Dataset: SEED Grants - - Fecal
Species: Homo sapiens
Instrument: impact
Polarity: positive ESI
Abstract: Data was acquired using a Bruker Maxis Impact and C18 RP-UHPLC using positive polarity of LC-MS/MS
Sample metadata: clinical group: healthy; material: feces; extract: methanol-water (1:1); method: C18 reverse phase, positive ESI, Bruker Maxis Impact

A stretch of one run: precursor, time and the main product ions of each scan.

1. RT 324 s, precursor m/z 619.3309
masses: [148.0702,180.0982,202.0793,203.0825,292.0813,315.1610,316.1637,327.1601,328.1635,477.9786,539.9924,558.0006,617.3423,619.3316]
heights: [15,14,51,7,8,100,17,28,6,6,15,6,6,31]

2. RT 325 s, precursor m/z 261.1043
masses: [81.0675,91.0504,93.0659,95.0824,105.0328,105.0678,109.0636,178.9971,197.0095,215.0199,219.0485,259.1105,259.2173,261.1038]
heights: [12,7,7,9,9,8,14,12,30,21,7,6,9,100]

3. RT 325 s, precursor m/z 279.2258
masses: [81.0682,95.0845,105.0674,107.0831,109.0981,145.0985,147.1141,202.1253,203.0977,206.1095,215.1161,224.1208,233.1243,277.1725]
heights: [17,19,14,14,13,14,19,14,11,13,14,76,23,100]

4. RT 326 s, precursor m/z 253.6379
masses: [105.0325,109.0738,152.1277,165.1351,224.1221,251.2432]
heights: [3,4,11,7,5,100]

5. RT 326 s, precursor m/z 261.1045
masses: [79.0527,81.0688,105.0355,105.0657,107.0837,109.0630,147.1119,155.0344,159.1139,197.0075,203.0542,215.0170,217.0730,261.1041]
heights: [6,12,6,8,7,7,8,9,7,8,7,20,6,100]

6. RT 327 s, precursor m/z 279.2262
masses: [81.0686,93.0673,95.0834,105.0673,107.0836,109.0990,131.0827,145.0983,147.1128,169.0677,202.1246,215.1132,224.1204,277.1709]
heights: [14,17,18,14,10,8,8,9,8,8,8,9,33,100]

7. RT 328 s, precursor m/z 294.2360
masses: [95.0839,105.0676,109.0985,154.1205,166.1185,178.9974,197.0080,215.0194,224.1962,225.2009,234.2160,236.1958,276.2274,294.2383]
heights: [8,5,4,15,4,4,5,11,100,15,10,4,6,4]

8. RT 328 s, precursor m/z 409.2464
masses: [107.0814,122.0938,147.1161,193.1190,269.1263,335.1855,353.1940,371.2025,385.1824,407.1952,407.2291,407.2689,407.3189,409.2472]
heights: [5,5,4,4,4,4,7,6,6,12,22,5,4,100]

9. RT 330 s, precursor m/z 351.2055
masses: [105.0301,147.1149,179.0653,206.1147,245.0659,263.0783,291.1877,292.1928,333.1991,333.2816,335.1816,349.1913,349.2260,351.2057]
heights: [4,4,4,4,5,4,21,5,5,5,11,20,9,100]

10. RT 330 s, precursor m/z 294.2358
masses: [93.0680,95.0837,105.0685,107.0825,109.0997,121.0972,133.0630,154.1197,197.0084,215.0189,217.0699,224.1960,225.1990,234.2156]
heights: [14,7,8,10,7,7,14,18,14,19,6,100,10,7]

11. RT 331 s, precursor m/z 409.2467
masses: [93.0668,125.0937,227.0897,231.0483,245.0643,247.0808,335.1852,353.1945,367.1722,371.2003,385.1772,407.2321,407.3162,409.2463]
heights: [5,4,3,4,3,3,5,4,3,6,6,19,5,100]

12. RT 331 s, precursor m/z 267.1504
masses: [81.0666,95.0848,105.0400,105.0682,107.0828,109.0990,121.0998,133.0644,133.0998,217.0696,249.1393,265.1352,265.2572,267.1495]
heights: [5,7,6,6,5,5,6,7,5,6,28,9,16,100]

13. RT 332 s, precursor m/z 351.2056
masses: [107.0837,119.0808,163.0739,215.0152,227.0570,245.0590,263.0744,291.1850,292.1899,333.2838,349.1891,349.2277,349.2780,351.2058]
heights: [3,3,3,5,3,3,3,22,4,4,21,9,5,100]

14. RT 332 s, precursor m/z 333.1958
masses: [93.0669,95.0846,105.0308,133.0939,135.1129,145.0968,149.0565,150.0594,197.0099,215.0198,245.0659,330.1982,331.1977,333.1955]
heights: [15,9,32,9,8,8,100,11,9,17,18,16,58,39]

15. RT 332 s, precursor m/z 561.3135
masses: [125.0924,171.0978,189.1079,213.1072,227.1225,245.1324,261.1057,279.1516,307.0858,321.1605,337.0977,355.2022,373.2128,559.3101]
heights: [30,19,18,16,33,12,30,17,32,14,15,15,14,100]

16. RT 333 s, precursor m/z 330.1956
masses: [93.0679,95.0844,105.0306,107.0807,109.0947,119.0834,121.1007,133.0982,135.1139,149.0568,151.1096,229.0704,328.1805,330.1960]
heights: [4,4,4,3,3,4,3,3,3,29,3,2,3,100]

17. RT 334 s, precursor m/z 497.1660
masses: [233.0722,261.1039,262.1057,277.0623,381.0854,381.3044,413.2259,431.2316,449.2430,494.2740,494.3059,494.3463,495.2831,497.1661]
heights: [10,49,5,5,7,4,3,4,3,3,3,3,10,100]

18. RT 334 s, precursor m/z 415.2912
masses: [109.0962,119.0820,147.1141,149.1295,211.1436,247.0838,335.1798,353.1881,357.2697,371.2022,381.3036,413.2181,413.2763,415.2925]
heights: [3,4,5,3,5,3,4,5,9,4,5,3,13,100]

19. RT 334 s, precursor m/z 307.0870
masses: [93.0682,105.0685,107.0827,133.0926,134.0930,146.0944,151.0696,217.0715,227.0567,243.0478,245.0635,291.1900,305.2004,307.0860]
heights: [11,11,12,12,100,17,13,15,11,11,22,13,13,50]

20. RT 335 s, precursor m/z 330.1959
masses: [95.0832,105.0304,125.0919,133.0958,147.1138,149.0569,150.0590,155.0693,209.1133,245.0645,263.0760,328.1824,328.2447,330.1964]
heights: [4,11,2,2,2,25,2,2,2,3,2,4,3,100]

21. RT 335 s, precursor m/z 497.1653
masses: [157.0810,233.0732,261.1038,262.1069,277.0654,305.0921,375.1355,381.0853,431.2386,449.2442,494.2671,494.3109,495.2774,497.1648]
heights: [2,8,27,3,2,2,2,7,2,3,2,2,6,100]

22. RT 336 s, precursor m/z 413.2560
masses: [145.0973,147.1131,215.1753,309.2503,355.2551,356.2572,357.2639,392.2393,392.7398,393.2417,401.2438,401.7454,411.2117,413.2563]
heights: [1,1,1,1,2,1,1,1,2,1,1,3,2,100]

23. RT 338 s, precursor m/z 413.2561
masses: [145.0970,147.1117,161.1275,215.1754,309.2491,355.2552,356.2579,392.2395,392.7408,401.2426,401.7449,402.2435,411.2136,413.2561]
heights: [1,1,1,1,1,2,1,1,2,1,3,1,2,100]

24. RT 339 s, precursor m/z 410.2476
masses: [145.0977,147.1131,149.1289,215.1744,309.2503,310.2537,337.2446,355.2545,356.2574,373.2645,392.2372,392.7393,401.2428,401.7437]
heights: [32,14,17,25,100,22,25,99,20,19,29,14,34,17]

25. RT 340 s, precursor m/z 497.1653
masses: [129.0490,157.0791,233.0730,234.0762,261.1029,277.0623,278.0639,305.0911,375.1316,381.0848,382.0885,447.2345,495.2772,497.1653]
heights: [3,1,23,3,5,9,1,1,2,24,6,1,2,100]

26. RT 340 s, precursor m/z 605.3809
masses: [309.2506,355.2546,392.2384,392.7401,400.2353,401.2428,401.7447,409.2408,409.7412,410.2476,410.7500,418.2448,445.2152,447.2296]
heights: [32,48,48,27,36,100,54,97,41,61,35,47,30,29]

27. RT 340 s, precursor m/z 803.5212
masses: [411.2402,412.2437,413.2555,414.2590,415.2624,431.2655]
heights: [70,27,100,27,3,3]

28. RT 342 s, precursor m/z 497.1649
masses: [129.0488,233.0730,234.0764,261.1033,277.0616,278.0650,375.1321,376.1335,381.0856,382.0897,444.3015,445.2166,495.2761,497.1656]
heights: [9,14,2,9,20,3,8,2,13,2,2,1,2,100]

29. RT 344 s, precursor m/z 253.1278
masses: [107.0821,119.0830,121.0977,145.0986,147.1133,159.1134,161.1289,201.1177,204.1039,214.1065,215.0553,223.1121,232.1169,233.0636]
heights: [20,19,23,18,25,17,17,22,23,27,18,100,63,65]

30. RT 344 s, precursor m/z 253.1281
masses: [107.0823,121.0982,147.1139,159.1125,161.1301,169.0501,173.1275,201.1178,204.1031,214.1075,223.1120,232.1172,233.0646,247.0777]
heights: [26,22,28,25,20,22,25,25,20,22,100,42,58,23]
